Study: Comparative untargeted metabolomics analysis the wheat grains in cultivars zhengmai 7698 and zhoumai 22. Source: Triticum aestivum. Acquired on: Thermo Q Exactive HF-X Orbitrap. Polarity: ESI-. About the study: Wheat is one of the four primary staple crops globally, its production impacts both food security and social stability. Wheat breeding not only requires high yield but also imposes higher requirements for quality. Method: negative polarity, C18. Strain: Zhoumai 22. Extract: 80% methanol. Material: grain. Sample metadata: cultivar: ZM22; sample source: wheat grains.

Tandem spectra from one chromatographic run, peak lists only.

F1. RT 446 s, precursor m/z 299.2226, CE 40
#M/Z  Rel. Int.
94.9248  7
112.9688  5
166.9935  5
190.9938  8
202.9946  5
211.0004  5
218.9889  9
225.2241  5
232.9852  7
238.9963  13
250.9967  9
253.2193  10
259.0033  11
278.9909  31
282.9986  13
299.2231  100

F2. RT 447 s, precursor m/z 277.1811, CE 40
#M/Z  Rel. Int.
55.0170  2
95.0262  3
140.9957  4
169.9036  3
188.9975  4
192.9912  12
205.1621  9
209.0037  3
216.9145  23
216.9914  5
228.9923  8
233.1940  5
236.9976  3
256.9880  10
277.1840  100

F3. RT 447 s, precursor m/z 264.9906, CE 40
#M/Z  Rel. Int.
73.9009  2
96.9590  100
112.9857  7
132.0849  2
169.9533  2
176.9972  2
178.9938  8
194.9893  3
216.9886  14
219.1780  3
224.9996  5
244.9873  16
264.9884  37

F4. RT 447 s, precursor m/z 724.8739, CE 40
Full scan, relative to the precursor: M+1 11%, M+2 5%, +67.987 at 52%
#M/Z  Rel. Int.
112.9855  8
183.8868  7
215.1748  100
291.3576  8
301.0039  25
392.8925  8
483.3312  8
483.4121  10
665.4118  8

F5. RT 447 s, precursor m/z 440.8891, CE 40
#M/Z  Rel. Int.
102.9362  8
118.9653  7
125.0997  8
146.9602  64
174.9553  84
215.1223  85
301.0066  14
304.9138  100
400.9928  8
420.9979  13

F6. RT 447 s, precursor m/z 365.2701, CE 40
#M/Z  Rel. Int.
80.9862  5
132.9813  7
160.9772  21
228.9652  14
228.9897  7
237.0021  6
276.9928  10
278.9879  9
297.1562  5
300.9837  35
308.2471  5
316.9845  7
324.9925  11
344.9832  11
347.2595  100
365.2716  77

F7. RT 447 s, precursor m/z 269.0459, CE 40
#M/Z  Rel. Int.
116.9957  4
132.9790  4
154.9936  3
169.1238  3
171.0441  10
180.9917  2
183.7827  2
197.0623  5
200.8824  3
200.9978  3
209.0040  3
221.0074  3
225.1870  4
225.8849  2
228.9884  13
239.1085  2
240.9917  4
241.0501  17
248.9972  13
251.2015  12
269.0459  100

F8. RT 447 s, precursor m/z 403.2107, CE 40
#M/Z  Rel. Int.
213.8911  49
213.9177  48
247.2081  27
253.0505  41
266.9904  7
290.2169  10
298.0527  7
301.0058  23
316.9860  8
335.2230  100
342.9945  9
363.0006  6
382.9905  10
397.4559  6
403.2081  46

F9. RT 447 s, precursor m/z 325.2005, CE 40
#M/Z  Rel. Int.
78.9585  17
83.0499  14
177.0186  7
183.0141  26
228.0880  8
245.0076  8
257.1822  16
257.2123  100
264.9939  30
284.9987  23
300.9750  9
304.9519  10
304.9893  15

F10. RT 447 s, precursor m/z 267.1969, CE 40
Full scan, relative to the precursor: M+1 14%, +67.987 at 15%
#M/Z  Rel. Int.
60.9424  1
82.9140  1
98.9552  3
116.9958  2
127.1128  2
150.0277  2
178.9941  5
195.9021  2
198.9999  3
206.9893  5
216.9914  4
223.2100  2
226.9929  7
238.9972  1
247.0015  7
267.1966  100

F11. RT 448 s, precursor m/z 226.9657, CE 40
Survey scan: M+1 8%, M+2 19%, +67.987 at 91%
#M/Z  Rel. Int.
70.9982  4
86.9932  6
92.9954  3
102.9820  3
102.9874  11
114.9875  19
116.9952  3
130.9827  72
132.9911  3
140.9961  5
142.9934  9
158.9777  100
163.0008  7
166.9939  2
178.9917  12
181.0737  6
187.0017  3
199.0008  3
206.9897  11
207.0086  4
214.9281  9
214.9548  18

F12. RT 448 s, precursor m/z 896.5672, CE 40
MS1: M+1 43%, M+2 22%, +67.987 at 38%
#M/Z  Rel. Int.
112.9851  21
151.8171  16
269.3376  17
300.9655  36
301.0075  100
359.1772  17
710.1625  35
730.0877  18

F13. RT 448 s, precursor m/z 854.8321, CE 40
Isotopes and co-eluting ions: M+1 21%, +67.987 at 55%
#M/Z  Rel. Int.
300.9924  100
393.2467  15
531.2833  17
710.1638  26
807.3847  14

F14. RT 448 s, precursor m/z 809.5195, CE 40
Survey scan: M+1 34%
#M/Z  Rel. Int.
214.2558  100
246.7767  7
255.2350  12
285.6843  7
300.9878  30
390.6845  8

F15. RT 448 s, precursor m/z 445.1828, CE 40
#M/Z  Rel. Int.
73.9864  14
89.9136  15
104.9529  100
110.9755  36
112.9857  63
172.9428  19
174.9565  23
240.9294  75
276.9557  18
301.0068  62
309.2115  20
372.0403  18
377.2009  33
404.9891  23
424.9996  32

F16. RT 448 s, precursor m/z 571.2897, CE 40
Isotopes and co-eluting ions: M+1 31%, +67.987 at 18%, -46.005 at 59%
#M/Z  Rel. Int.
60.0707  20
78.9583  29
104.9634  16
152.9966  36
255.2377  60
300.9435  18
301.0013  42
571.2896  100

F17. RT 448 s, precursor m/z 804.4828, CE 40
#M/Z  Rel. Int.
78.9583  21
93.9849  9
131.1011  10
215.0776  7
255.2330  36
279.2353  14
281.2489  100
300.9669  16
301.0078  31
366.8793  9
483.0406  10
693.4145  9
744.5588  18

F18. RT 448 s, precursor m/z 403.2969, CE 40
#M/Z  Rel. Int.
99.9466  4
130.9439  3
142.1515  4
162.0567  5
214.0692  47
214.0945  11
247.2072  26
253.0533  13
290.2156  10
300.9939  17
316.9868  6
335.2233  71
342.9856  8
361.2917  7
383.0054  4
403.2971  100

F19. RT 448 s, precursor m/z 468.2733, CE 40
#M/Z  Rel. Int.
52.0702  5
61.8995  6
78.9585  12
95.1066  6
140.0119  6
196.0398  12
214.0211  82
214.0480  11
221.1432  6
271.2281  100
300.9904  25
468.2731  81

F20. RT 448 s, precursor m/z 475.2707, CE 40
#M/Z  Rel. Int.
94.1016  4
98.0006  4
133.0201  3
133.0301  13
135.0457  6
161.0237  100
242.7704  4
300.9806  25
301.0218  8
313.2423  7
374.9879  4
404.7908  4
417.2296  20
455.0093  3

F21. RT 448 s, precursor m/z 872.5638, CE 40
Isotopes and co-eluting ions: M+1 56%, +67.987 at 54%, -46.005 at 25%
#M/Z  Rel. Int.
96.9801  47
112.9850  66
161.9461  45
208.8994  45
300.9733  100
427.0592  51
535.1149  43

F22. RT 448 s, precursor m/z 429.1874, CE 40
#M/Z  Rel. Int.
89.0186  13
89.0230  62
112.9846  100
157.0109  61
189.8273  15
293.1818  13
293.2161  53
300.9979  80
302.9901  17
340.9854  14
348.9965  12
361.1996  58
368.9887  14
388.9968  37
409.0021  29

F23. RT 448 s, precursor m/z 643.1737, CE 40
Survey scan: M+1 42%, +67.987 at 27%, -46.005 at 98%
#M/Z  Rel. Int.
238.8340  33
243.7414  38
276.8019  41
301.0015  100

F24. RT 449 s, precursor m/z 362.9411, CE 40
#M/Z  Rel. Int.
104.9545  4
114.9876  21
130.9826  48
158.9778  100
168.8074  4
184.1441  4
186.8444  4
226.9661  49
248.9838  5
256.9871  4
276.2067  7
282.9987  5
294.2165  36
295.2221  8
295.7584  4
300.9919  30
302.9922  13
312.9943  4
316.2034  12
322.9958  7
341.8332  4
342.9923  7

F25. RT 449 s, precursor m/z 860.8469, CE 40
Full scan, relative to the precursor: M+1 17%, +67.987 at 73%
#M/Z  Rel. Int.
92.8608  19
173.0765  21
300.9999  100
371.4248  21
405.7856  23
654.6995  23
821.2468  22

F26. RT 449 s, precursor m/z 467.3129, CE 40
#M/Z  Rel. Int.
159.0111  16
247.2093  13
262.9956  16
300.9607  20
301.0025  100
340.9912  14
390.0889  13
403.2985  63
426.9977  24
446.9962  20
457.5232  15

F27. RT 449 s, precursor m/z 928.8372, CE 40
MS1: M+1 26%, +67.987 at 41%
#M/Z  Rel. Int.
214.0719  97
214.0984  100
297.8007  13
300.9936  62
500.9642  13
591.8398  14
642.1564  15

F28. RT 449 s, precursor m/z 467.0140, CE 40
#M/Z  Rel. Int.
112.9857  19
199.0762  17
214.0307  28
214.0758  100
214.1120  26
214.1479  20
300.9943  40
358.7164  17
403.3011  54
406.9919  27
467.0075  72

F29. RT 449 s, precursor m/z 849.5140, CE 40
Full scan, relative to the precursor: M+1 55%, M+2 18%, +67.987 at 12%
#M/Z  Rel. Int.
78.9580  100
96.9692  40
152.9961  28
187.9926  20
241.0144  43
271.2318  77
279.2364  69
300.9930  82
464.4063  20

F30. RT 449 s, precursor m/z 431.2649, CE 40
#M/Z  Rel. Int.
114.9887  17
126.1613  12
130.9837  42
152.9961  22
158.9777  100
160.0416  14
226.9661  61
293.2142  21
295.2323  33
300.9989  77
390.9910  12
411.0048  15

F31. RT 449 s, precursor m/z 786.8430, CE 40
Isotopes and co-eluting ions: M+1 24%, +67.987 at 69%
#M/Z  Rel. Int.
159.1086  6
210.9970  5
213.8591  100
226.1364  6
300.9915  26
737.6725  6

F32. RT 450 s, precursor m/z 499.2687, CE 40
#M/Z  Rel. Int.
55.0310  8
57.0337  9
58.0086  11
78.9585  18
108.9910  10
114.9883  13
130.9835  22
152.9972  39
158.9775  46
159.0973  10
226.9680  20
271.2279  100
294.9559  16
300.9900  72
306.9542  10
438.9857  14
439.2109  14

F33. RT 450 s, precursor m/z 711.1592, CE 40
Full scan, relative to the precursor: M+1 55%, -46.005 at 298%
#M/Z  Rel. Int.
62.9774  6
113.9999  6
143.1404  7
151.9999  6
213.8769  100
253.2331  6
276.7573  6
301.0078  18
425.0741  8

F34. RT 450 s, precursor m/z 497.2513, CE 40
#M/Z  Rel. Int.
63.9362  10
89.0236  22
112.9845  100
115.0037  30
133.0295  24
157.0129  41
161.0238  91
171.9830  11
213.8086  10
213.8552  68
213.8931  29
213.9279  12
272.2361  16
275.2059  20
293.1823  11
293.2169  30
301.0032  16
315.2005  11
361.2001  89
439.2137  58
456.9994  14

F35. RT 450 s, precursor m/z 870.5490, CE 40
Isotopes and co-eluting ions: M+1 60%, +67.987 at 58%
#M/Z  Rel. Int.
62.3298  6
62.4504  16
86.9090  7
154.6731  6
159.7500  7
213.5450  100
213.5713  27
258.5108  6
300.9843  32
308.4662  6

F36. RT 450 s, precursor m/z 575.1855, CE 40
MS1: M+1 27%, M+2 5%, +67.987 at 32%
#M/Z  Rel. Int.
71.0127  5
98.0004  2
99.0088  3
115.0028  18
136.9848  9
140.1522  1
161.0025  1
166.9252  1
299.2077  4
301.0051  4
301.2177  8
377.2148  1
421.2031  2
439.2107  52
457.2236  1
479.2077  2
507.0754  3
507.1172  3
507.1980  100
529.1790  7
575.1857  22

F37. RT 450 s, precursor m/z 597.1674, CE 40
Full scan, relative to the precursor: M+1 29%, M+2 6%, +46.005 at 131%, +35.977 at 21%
#M/Z  Rel. Int.
71.0128  6
112.9842  4
132.1740  2
136.9847  92
299.2018  3
300.9736  11
301.0158  5
301.2172  12
461.1919  14
479.2032  32
529.1805  52
597.1678  100

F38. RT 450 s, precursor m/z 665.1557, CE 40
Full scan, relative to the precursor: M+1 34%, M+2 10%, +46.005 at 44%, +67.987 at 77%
#M/Z  Rel. Int.
89.8721  15
136.9862  42
250.9642  15
300.9986  100
311.9436  17
529.1816  18
571.9113  18
597.1687  76

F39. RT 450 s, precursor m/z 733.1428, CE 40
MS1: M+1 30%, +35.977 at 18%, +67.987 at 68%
#M/Z  Rel. Int.
54.9190  22
136.9864  26
300.9797  100
326.2170  20
327.9173  20
655.5325  22

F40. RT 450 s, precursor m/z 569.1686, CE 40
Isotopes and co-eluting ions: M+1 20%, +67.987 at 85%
#M/Z  Rel. Int.
156.8141  6
172.9771  7
258.2877  6
300.9609  12
301.0020  42
322.3451  6
329.2028  7
473.1920  7
501.1808  100
541.1752  7
569.1671  64

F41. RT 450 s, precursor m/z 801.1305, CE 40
#M/Z  Rel. Int.
86.9038  16
98.9342  17
98.9433  18
176.9551  16
255.2366  35
256.2078  21
277.2220  48
300.9871  100
589.9371  17
711.4326  24

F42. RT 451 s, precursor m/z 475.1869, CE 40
#M/Z  Rel. Int.
87.0803  2
98.0004  5
133.0285  18
135.0461  5
161.0237  100
175.9588  2
251.2554  2
262.1687  2
300.9993  14
313.2378  10
357.3185  3
415.0057  2
417.2286  34
434.9987  3
455.0029  2

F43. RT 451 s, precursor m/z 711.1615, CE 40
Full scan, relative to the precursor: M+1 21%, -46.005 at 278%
#M/Z  Rel. Int.
109.8640  7
167.0190  7
214.8984  100
290.3601  7
300.9780  19
566.5878  7

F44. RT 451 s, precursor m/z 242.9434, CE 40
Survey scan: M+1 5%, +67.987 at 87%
#M/Z  Rel. Int.
118.9652  15
146.9322  1
146.9603  73
160.9761  3
174.9192  1
174.9555  100
175.0014  1
202.9925  1

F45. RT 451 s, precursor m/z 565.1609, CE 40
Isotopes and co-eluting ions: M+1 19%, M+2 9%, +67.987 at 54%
#M/Z  Rel. Int.
71.9413  7
89.0241  9
112.9846  100
136.0979  6
157.0126  17
174.8227  7
180.9748  11
215.0135  39
215.0398  45
293.2154  15
308.0135  7
361.2008  41
439.2157  14
497.1720  44
497.2513  10
554.2615  8
565.1599  9

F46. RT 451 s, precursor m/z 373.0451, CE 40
#M/Z  Rel. Int.
74.9902  3
80.8870  3
91.0217  4
146.9603  17
150.9893  8
174.9553  29
208.9759  36
225.0077  51
228.9902  3
236.9498  6
264.9908  4
266.9650  5
282.9980  9
300.9758  6
301.2184  25
301.2515  4
304.9139  23
305.1781  6
312.9918  4
324.9959  3
327.1570  5
332.0479  3
332.9849  3
336.8579  3
340.9870  5
352.9900  6
357.0145  100
358.9954  14

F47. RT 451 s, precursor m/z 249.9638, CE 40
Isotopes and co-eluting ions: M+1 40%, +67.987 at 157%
#M/Z  Rel. Int.
95.8566  5
112.9845  100
113.9879  99
124.0710  5
164.1613  5
181.9772  9
216.2567  52
229.9944  6

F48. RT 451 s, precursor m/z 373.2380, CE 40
#M/Z  Rel. Int.
91.0212  3
136.8268  2
146.9606  15
150.9890  4
174.9554  20
182.0262  2
208.9758  24
214.9644  3
215.0043  11
215.0431  6
225.0076  38
228.9921  4
236.9510  2
248.9956  2
264.9904  3
266.9644  3
282.9988  6
291.8152  2
300.9926  5
301.2179  14
304.9123  17
305.1755  4
312.9949  4
332.9999  3
352.9940  4
357.0139  71
358.9943  10
373.2388  100

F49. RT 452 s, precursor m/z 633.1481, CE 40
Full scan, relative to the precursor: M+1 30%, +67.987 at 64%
#M/Z  Rel. Int.
53.8983  9
54.9273  8
112.9853  10
118.1375  10
215.2172  100
300.9779  26
379.9047  9
442.8203  7
484.0490  8
488.0771  9

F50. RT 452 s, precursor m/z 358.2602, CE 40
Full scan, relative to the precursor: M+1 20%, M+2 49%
#M/Z  Rel. Int.
59.0311  19
65.9706  15
300.8328  18
300.9932  100
312.1992  17

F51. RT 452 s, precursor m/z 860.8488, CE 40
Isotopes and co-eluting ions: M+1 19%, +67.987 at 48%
#M/Z  Rel. Int.
63.9591  5
112.0744  6
175.2235  6
186.8713  7
213.8444  100
213.8701  7
300.9861  29
310.7231  7
754.7640  7
768.8308  8
